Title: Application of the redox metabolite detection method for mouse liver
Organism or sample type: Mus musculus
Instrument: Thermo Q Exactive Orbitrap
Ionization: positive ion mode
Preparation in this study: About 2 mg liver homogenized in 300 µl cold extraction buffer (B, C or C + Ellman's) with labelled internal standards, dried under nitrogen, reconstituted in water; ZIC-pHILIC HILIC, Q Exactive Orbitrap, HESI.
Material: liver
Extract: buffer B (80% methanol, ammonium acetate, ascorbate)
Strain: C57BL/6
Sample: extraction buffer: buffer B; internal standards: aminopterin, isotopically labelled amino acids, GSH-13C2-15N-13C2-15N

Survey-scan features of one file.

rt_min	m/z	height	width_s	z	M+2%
8.65	437.075	5.1e4	12	-	-
8.65	345.003	3.8e4	11	-	-
8.65	220.177	3.8e4	9	-	-
8.65	614.483	3.4e4	75	-	-
8.65	247.129	3.4e4	13	-	-
8.65	131.118	3.3e4	39	-	-
8.65	185.117	2.8e4	13	-	-
8.67	306.030	1.7e5	22	-	-
8.67	74.060	1.6e5	16	-	-
8.67	338.182	1.3e5	16	-	-
8.67	415.093	7.4e4	7	-	-
8.67	257.003	7.4e4	15	-	-
8.67	203.040	5.9e4	22	-	-
8.67	429.078	5.3e4	13	-	-
8.67	195.088	5.2e4	77	-	-
8.67	403.014	4.6e4	20	-	-
8.67	225.196	4.1e4	148	-	-
8.67	326.378	2.9e4	16	-	-
8.67	74.113	2.7e4	74	-	-
8.69	281.030	1.5e5	24	-	-
8.69	181.028	1.0e5	33	-	-
8.69	191.103	8.1e4	15	-	-
8.69	323.000	5.9e4	21	-	-
8.69	246.181	4.6e4	10	-	-
8.69	129.139	3.9e4	27	-	-
8.69	533.387	3.3e4	15	-	-
8.72	125.076	1.8e5	15	-	-
8.72	177.141	1.3e5	58	-	-
8.72	124.024	7.2e4	28	-	-
8.72	328.090	6.9e4	10	-	-
8.72	407.096	6.6e4	13	-	-
8.72	98.975	6.4e4	22	-	-
8.72	82.052	5.8e4	16	-	-
8.72	393.106	5.7e4	18	-	-
8.72	178.051	5.0e4	9	-	-
8.72	215.103	4.5e4	10	-	-
8.72	156.065	4.4e4	12	-	-
8.72	226.159	4.2e4	102	-	-
8.72	139.112	3.5e4	45	-	-
8.72	469.328	2.9e4	21	-	-
